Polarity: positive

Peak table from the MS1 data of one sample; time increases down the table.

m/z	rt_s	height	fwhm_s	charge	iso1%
718.636	1036	5.5e1	9	-	-
273.157	1036	5.4e1	5	-	-
613.484	1036	3.4e1	6	-	-
557.439	1036	2.7e1	5	-	-
605.844	1036	2.2e1	7	-	-
743.630	1036	1.7e1	3	-	-
633.561	1037	6.3e1	3	-	-
670.560	1037	5.3e1	7	1	67
589.499	1037	5.2e1	12	-	-
547.455	1037	3.7e1	7	-	-
304.960	1037	3.1e1	4	-	-
497.449	1037	1.9e1	5	-	-
637.591	1037	6.7e1	16	-	-
617.522	1037	6.6e1	11	-	-
619.542	1037	6.2e1	4	-	-
663.599	1037	5.1e1	5	-	-
362.904	1037	4.9e1	5	-	-
726.619	1037	3.2e1	11	-	-
722.655	1038	4.3e1	6	-	-
469.898	1038	4.0e1	8	-	-
355.257	1038	2.1e1	6	-	-
802.717	1038	1.8e1	4	-	-
489.382	1038	1.4e1	8	-	-
103.958	1038	1.3e1	2	-	-
645.544	1038	5.8e1	4	-	-
700.605	1038	5.2e1	12	-	-
539.493	1038	4.7e1	3	-	-
549.471	1038	4.3e1	16	-	-
570.535	1038	4.1e1	6	-	-
691.624	1038	3.7e1	6	-	-
401.915	1038	3.6e1	5	-	-
635.561	1039	7.3e1	10	-	-
144.986	1039	4.7e1	7	-	-
546.453	1039	3.6e1	2	-	-
566.853	1039	2.5e1	6	-	-
773.744	1039	2.3e1	3	-	-
470.437	1039	1.6e1	6	-	-
433.296	1039	1.4e1	4	-	-
593.532	1039	6.9e1	17	-	-
730.643	1039	5.1e1	8	-	-
677.620	1039	3.6e1	8	-	-
752.633	1039	2.5e1	4	-	-
511.462	1039	2.5e1	5	-	-
530.420	1039	2.2e1	4	-	-
500.481	1039	2.0e1	17	-	-
197.972	1039	1.9e1	4	-	-
508.897	1039	1.6e1	4	-	-
658.564	1040	7.5e1	11	-	-
597.564	1040	3.7e1	3	-	-
714.612	1040	3.7e1	4	-	-
740.638	1040	3.1e1	5	-	-
215.122	1040	2.7e1	6	-	-
495.434	1040	1.8e1	3	-	-
504.426	1040	1.8e1	4	-	-
391.261	1040	1.8e1	3	-	-
338.328	1040	7.4e1	4	-	-
659.568	1040	5.7e1	3	-	-
534.464	1040	5.5e1	6	-	-
563.483	1040	5.2e1	3	-	-
677.602	1040	4.9e1	6	-	-
362.909	1040	4.9e1	4	-	-
573.472	1040	4.4e1	6	-	-
496.450	1040	3.7e1	4	-	-
717.625	1040	3.7e1	4	-	-
359.222	1040	1.6e1	7	-	-
753.670	1040	1.5e1	3	-	-
706.624	1041	6.0e1	4	-	-
611.584	1041	5.2e1	11	-	-
565.496	1041	5.0e1	4	-	-
598.582	1041	4.3e1	7	-	-
738.621	1041	2.2e1	4	-	-
518.432	1041	2.2e1	4	-	-
741.808	1041	1.6e1	5	-	-
591.513	1041	6.6e1	24	-	-
673.588	1041	4.1e1	10	-	-
512.483	1041	3.9e1	3	-	-
532.444	1041	3.7e1	14	-	-
465.368	1041	2.6e1	3	-	-
782.681	1041	2.4e1	4	-	-
700.454	1041	1.5e1	7	-	-
430.887	1042	5.8e1	13	-	-
524.477	1042	5.8e1	19	-	-
560.469	1042	5.4e1	7	-	-
587.477	1042	4.9e1	10	-	-
520.449	1042	4.7e1	12	-	-
525.477	1042	3.2e1	5	-	-
498.461	1042	3.1e1	10	-	-
530.799	1042	2.6e1	9	-	-
217.096	1042	2.4e1	4	-	-
866.575	1042	1.9e1	3	-	-
688.605	1042	7.3e1	6	-	-
656.564	1042	6.2e1	3	-	-
574.491	1042	5.8e1	5	-	-
628.521	1042	5.8e1	13	-	-
144.984	1042	5.3e1	10	-	-
645.568	1042	4.2e1	5	-	-
697.572	1042	3.5e1	4	-	-
585.463	1042	3.2e1	4	-	-
758.655	1042	3.0e1	4	-	-
545.441	1042	2.7e1	7	-	-
617.511	1043	7.2e1	4	-	-
702.630	1043	6.1e1	5	-	-
661.581	1043	5.6e1	13	-	-
670.552	1043	4.5e1	5	-	-
273.154	1043	4.4e1	4	-	-
229.136	1043	4.2e1	4	-	-
586.482	1043	4.2e1	6	-	-
352.339	1043	4.2e1	4	-	-
551.496	1043	4.0e1	4	-	-
683.583	1043	3.8e1	10	-	-
721.657	1043	3.6e1	4	-	-
572.470	1043	3.4e1	7	-	-
480.412	1043	2.1e1	4	-	-
466.400	1043	1.8e1	5	-	-
555.421	1043	1.7e1	5	-	-
688.619	1043	6.8e1	4	-	-
684.579	1043	5.5e1	6	-	-
687.595	1043	3.7e1	10	-	-
498.471	1043	3.3e1	5	-	-
484.450	1043	3.1e1	9	-	-
492.425	1043	2.6e1	4	-	-
768.642	1043	2.3e1	5	-	-
771.658	1043	1.9e1	5	-	-
589.490	1044	5.3e1	4	-	-
615.497	1044	5.2e1	3	-	-
816.543	1044	1.8e1	5	-	-
666.780	1044	1.3e1	3	-	-
647.560	1044	6.8e1	4	-	-
645.543	1044	5.7e1	5	-	-
627.517	1044	5.5e1	6	-	-
496.444	1044	3.6e1	4	-	-
475.377	1044	1.9e1	4	-	-
236.972	1044	1.9e1	5	-	-
751.464	1044	1.5e1	5	-	-
538.493	1045	7.1e1	21	-	-
619.537	1045	6.4e1	5	-	-
469.893	1045	4.7e1	4	-	-
732.660	1045	4.6e1	4	-	-
691.616	1045	4.2e1	4	-	-
631.537	1045	6.7e1	4	-	-
621.571	1045	6.4e1	11	-	-
720.647	1045	5.9e1	8	-	-
651.592	1045	4.8e1	4	-	-
748.637	1045	3.3e1	5	-	-
713.597	1045	3.1e1	4	-	-
738.636	1045	3.0e1	4	-	-
482.427	1045	2.6e1	6	-	-
530.415	1045	2.4e1	4	-	-
511.467	1045	2.4e1	9	-	-
642.544	1046	5.5e1	11	-	-
797.457	1046	3.3e1	3	-	-
326.864	1046	2.0e1	5	-	-
623.569	1046	7.3e1	5	-	-
588.501	1046	6.6e1	20	-	-
638.610	1046	6.4e1	4	-	-
668.572	1046	4.7e1	4	-	-
685.568	1046	3.5e1	5	-	-
540.506	1047	6.7e1	22	-	-
563.486	1047	5.6e1	6	-	-
682.574	1047	4.9e1	6	-	-
613.496	1047	3.9e1	4	-	-
537.880	1047	2.9e1	6	-	-
215.116	1047	2.9e1	7	-	-
577.496	1047	6.0e1	7	-	-
698.600	1047	4.7e1	6	-	-
730.635	1047	4.6e1	5	-	-
543.424	1047	2.5e1	4	-	-
754.674	1047	2.1e1	4	-	-
495.420	1047	1.8e1	5	-	-
481.429	1047	1.3e1	3	-	-
602.515	1048	7.4e1	12	-	-
706.644	1048	6.0e1	7	-	-
600.498	1048	5.0e1	13	-	-
413.239	1048	4.2e1	5	-	-
419.289	1048	3.8e1	10	-	-
518.436	1048	2.3e1	4	-	-
774.725	1048	1.8e1	4	-	-
616.521	1048	7.7e1	5	-	-
635.574	1048	7.2e1	10	-	-
607.547	1048	7.2e1	7	-	-
579.508	1048	7.1e1	10	-	-
430.886	1048	6.2e1	3	-	-
614.507	1048	5.7e1	10	-	-
1021.539	1048	5.7e1	11	-	-
656.554	1048	5.1e1	3	-	-
539.500	1048	3.9e1	4	-	-
541.512	1048	3.5e1	12	-	-
605.530	1049	6.5e1	4	-	-
553.513	1049	5.3e1	6	-	-
537.475	1049	4.5e1	9	-	-
551.481	1049	4.5e1	7	-	-
534.454	1049	4.4e1	17	-	-
691.600	1049	4.2e1	3	-	-
710.628	1049	4.2e1	2	1	59
756.644	1049	3.2e1	5	-	-
506.438	1049	3.0e1	6	-	-
519.407	1049	2.4e1	5	-	-
543.528	1049	1.9e1	5	-	-
621.559	1049	7.2e1	6	-	-
617.517	1049	6.3e1	4	-	-
